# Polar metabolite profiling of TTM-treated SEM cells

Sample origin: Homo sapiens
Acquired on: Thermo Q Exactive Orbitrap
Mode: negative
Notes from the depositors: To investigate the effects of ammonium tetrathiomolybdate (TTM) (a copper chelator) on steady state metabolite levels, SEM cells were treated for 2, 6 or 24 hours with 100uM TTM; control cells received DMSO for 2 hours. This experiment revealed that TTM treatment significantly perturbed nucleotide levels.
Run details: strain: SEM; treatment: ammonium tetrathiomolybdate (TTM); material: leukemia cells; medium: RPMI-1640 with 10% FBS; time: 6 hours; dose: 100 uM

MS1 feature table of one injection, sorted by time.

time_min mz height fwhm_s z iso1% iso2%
5.79 243.050 5.1e5 10 - - -
5.79 347.061 4.6e5 13 - - -
5.81 382.947 9.2e5 17 - - -
5.81 237.124 5.5e5 28 - - -
5.81 101.060 5.0e5 17 - - -
5.82 186.956 7.4e5 40 - - -
5.84 275.040 5.9e5 7 - - -
5.84 154.981 5.2e5 17 - - -
5.86 157.123 1.3e6 14 - - -
5.86 395.178 1.1e6 26 - - -
5.86 164.017 7.9e5 38 - - -
5.86 305.969 6.4e5 9 - - -
5.86 71.014 5.0e5 24 - - -
5.86 243.989 4.4e5 6 - - -
5.88 228.950 1.8e6 28 - - -
5.90 159.029 1.7e6 30 - - -
5.90 213.981 6.6e5 9 - - -
5.92 823.914 1.6e6 20 1 71 -
5.92 291.956 5.6e5 7 - - -
5.92 137.035 5.3e5 9 - - -
5.92 207.050 4.9e5 13 - - -
5.94 155.035 8.1e5 30 - - -
5.94 257.030 6.5e5 14 - - -
5.94 399.959 5.4e5 15 - - -
5.94 148.043 5.4e5 14 - - -
5.96 174.983 8.4e5 13 - - -
5.96 310.976 8.0e5 12 - - -
5.96 203.082 6.2e5 15 - - -
5.98 141.019 6.7e5 13 - - -
6.00 395.940 1.5e6 22 - - -
6.04 201.088 2.5e6 18 - - -
6.04 257.995 1.7e6 7 - - -
6.04 246.023 7.2e5 32 - - -
6.05 145.014 1.7e6 30 - - -
6.07 215.994 1.1e6 20 - - -
6.09 274.979 1.5e6 6 - - -
6.09 353.973 7.0e5 15 - - -
6.09 122.024 4.8e5 17 - - -
6.11 322.988 5.4e5 8 - - -
6.13 394.892 1.0e6 12 - - -
6.13 202.986 4.3e5 7 - - -
6.15 790.998 1.3e6 22 - - -
6.15 350.963 7.2e5 7 - - -
6.15 283.263 5.6e5 10 - - -
6.17 153.992 1.7e6 24 - - -
6.17 197.480 7.4e5 21 - - -
6.17 139.985 7.0e5 9 - - -
6.17 112.986 6.0e5 17 - - -
6.17 225.996 5.6e5 15 - - -
6.17 78.905 4.2e5 13 - - -
6.19 277.989 2.3e6 8 - - -
6.19 395.014 1.8e6 39 - - -
6.19 396.933 1.5e6 32 - - -
6.19 154.003 1.4e6 25 - - -
6.19 395.181 1.2e6 7 - - -
6.19 201.001 8.2e5 21 - - -
6.21 87.996 2.9e6 21 - - -
6.21 306.966 2.0e6 30 - - -
6.21 791.015 1.9e6 30 - - -
6.21 813.924 1.8e6 53 - - -
6.21 396.939 1.0e6 20 - - -
6.21 171.014 1.0e6 16 - - -
6.21 88.106 9.7e5 33 - - -
6.21 88.107 6.7e5 21 - - -
6.21 88.218 4.6e5 13 - - -
6.23 301.010 1.3e6 29 - - -
6.23 123.986 6.7e5 40 - - -
6.23 98.993 5.9e5 53 - - -
6.25 151.980 2.9e6 36 - - -
6.25 230.981 2.0e6 18 - - -
6.25 153.992 1.8e6 8 - - -
6.25 153.992 1.5e6 23 - - -
6.25 394.876 1.1e6 9 - - -
6.25 152.984 7.0e5 20 - - -
6.25 305.969 6.5e5 7 - - -
6.27 394.915 2.0e6 25 - - -
6.27 154.963 2.0e6 8 - - -
6.27 154.996 1.6e6 20 - - -
6.27 212.983 1.1e6 23 - - -
6.27 172.022 8.6e5 24 - - -
6.27 76.748 4.4e5 22 - - -
6.28 157.061 2.7e6 15 - - -
6.28 395.940 2.0e6 9 - - -
6.30 156.995 5.7e5 9 - - -
6.32 139.051 1.9e6 16 - - -
6.32 814.920 1.2e6 30 - - -
6.32 143.107 9.5e5 114 - - -
6.32 308.001 4.9e5 8 - - -
6.38 395.179 1.1e6 13 - - -
6.38 101.060 7.6e5 37 - - -
6.40 662.971 6.4e5 7 - - -
6.40 201.088 3.9e5 13 - - -
6.46 689.026 1.8e6 18 - - -
6.46 369.013 6.7e5 8 - - -
6.48 660.016 6.3e5 12 - - -
6.50 760.966 2.2e6 13 - - -
6.50 151.981 1.2e6 12 - - -
6.50 395.170 5.8e5 12 - - -
6.52 568.981 1.8e6 20 - - -
6.52 334.046 1.6e6 15 - - -
